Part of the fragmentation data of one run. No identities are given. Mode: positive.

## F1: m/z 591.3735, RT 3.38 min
strong (>30%): 133.0893 89.0616
medium (5-30%): 177.1167 267.1633 221.1462 351.1858 134.0918 337.1141
weak (<5%): 178.1210 591.3770 175.1025 87.0467

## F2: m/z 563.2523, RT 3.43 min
strong (>30%): 319.1148 301.1041
medium (5-30%): 263.0871 320.1194 245.0763 563.2502
weak (<5%): 302.1111 267.1642

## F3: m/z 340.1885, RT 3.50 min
strong (>30%): 105.0361 163.0790 263.0863 338.1748 340.1885 181.0526
medium (5-30%): 338.1137 245.1204 233.0769 337.6794 245.0817 227.0631 163.0277 337.1771 125.0990 95.0517 121.0986 149.1004

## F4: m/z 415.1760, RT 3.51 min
strong (>30%): 263.0882 245.0774
medium (5-30%): 227.0660 264.0908 246.0803 415.1751 173.0642 209.0539 205.0923 281.0988 217.0927
weak (<5%): 189.0482 167.0753

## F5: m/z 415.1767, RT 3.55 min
strong (>30%): 263.0883 245.0771 227.0676
medium (5-30%): 264.0937 281.0986 415.1749 246.0782 209.0565 217.0940
weak (<5%): 173.0644

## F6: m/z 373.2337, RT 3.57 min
strong (>30%): 135.1208 193.1650 109.1039 211.1756 175.1535
medium (5-30%): 137.1000 151.1532 133.1046 119.0882 151.1159 123.0833 109.0672 194.1689 95.0890 107.0883 212.1817 165.1685 153.1292 121.1054 136.1229 189.1192 110.1082 139.1154 149.1363 152.1561 123.1205 138.1057
weak (<5%): 93.0711

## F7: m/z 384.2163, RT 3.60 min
strong (>30%): 384.2165
medium (5-30%): 381.7082 133.0889 381.2079 89.0623 382.2096 251.0897 359.6978 233.0782 207.0617 249.1097 277.1066 144.0819 177.1177 196.0912
weak (<5%): 183.0820 211.0988 231.0991 321.1335 278.1091 218.1041 107.0510 287.1588 347.1867 365.2096 175.1027 221.1436 163.0334

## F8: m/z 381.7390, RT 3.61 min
strong (>30%): 89.0617 251.0873 359.1974 277.1037 133.0899 177.1178 233.0781 321.1299 379.2195 240.1178 218.1057
medium (5-30%): 379.1952 207.0582 359.6994 365.1571 189.0538 161.0684 227.1121 163.0329 337.1844 181.0472 360.1987 144.0806 284.1437 196.0891 205.0985 183.0846 87.0475

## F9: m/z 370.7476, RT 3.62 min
strong (>30%): 89.0620 133.0912 135.1202 109.1042 193.1651 211.1761 175.1549 137.0994 177.1172
medium (5-30%): 369.2414 151.1522 107.0888 368.2225 149.1358 123.0830 119.0867 151.1142 369.1913 107.0535 191.1493 87.0484 123.1173 73.0297 111.0790 183.1035 257.1169 283.0948 102.0693

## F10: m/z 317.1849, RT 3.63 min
strong (>30%): 107.0518 149.0643
medium (5-30%): 133.0688 105.0363 147.0844 145.0699 187.1179 108.0556 150.0694

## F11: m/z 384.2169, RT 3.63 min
strong (>30%): 384.2164 381.7090
medium (5-30%): 133.0902 382.2059 381.2057 89.0604 207.0597 107.0532 181.0544 382.2451 382.6985 251.0865 263.0891 277.1057 249.1045 252.0912
weak (<5%): 360.2014 195.0752 205.0919 365.2153 196.0932 231.0998

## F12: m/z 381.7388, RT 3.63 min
strong (>30%): 133.0903 379.2242 359.1970 89.0635 379.1852 107.0520 251.0892 277.1073 207.0611 177.1181 233.0799 380.2206
medium (5-30%): 321.1339 240.1170 249.1188 196.0887 133.0682 181.0461 144.0760 303.1208 365.1607 365.2025 189.0453 174.0810 380.1894 262.1328 337.1799 161.0676

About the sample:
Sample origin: Homo sapiens
Mass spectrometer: maXis
Preparation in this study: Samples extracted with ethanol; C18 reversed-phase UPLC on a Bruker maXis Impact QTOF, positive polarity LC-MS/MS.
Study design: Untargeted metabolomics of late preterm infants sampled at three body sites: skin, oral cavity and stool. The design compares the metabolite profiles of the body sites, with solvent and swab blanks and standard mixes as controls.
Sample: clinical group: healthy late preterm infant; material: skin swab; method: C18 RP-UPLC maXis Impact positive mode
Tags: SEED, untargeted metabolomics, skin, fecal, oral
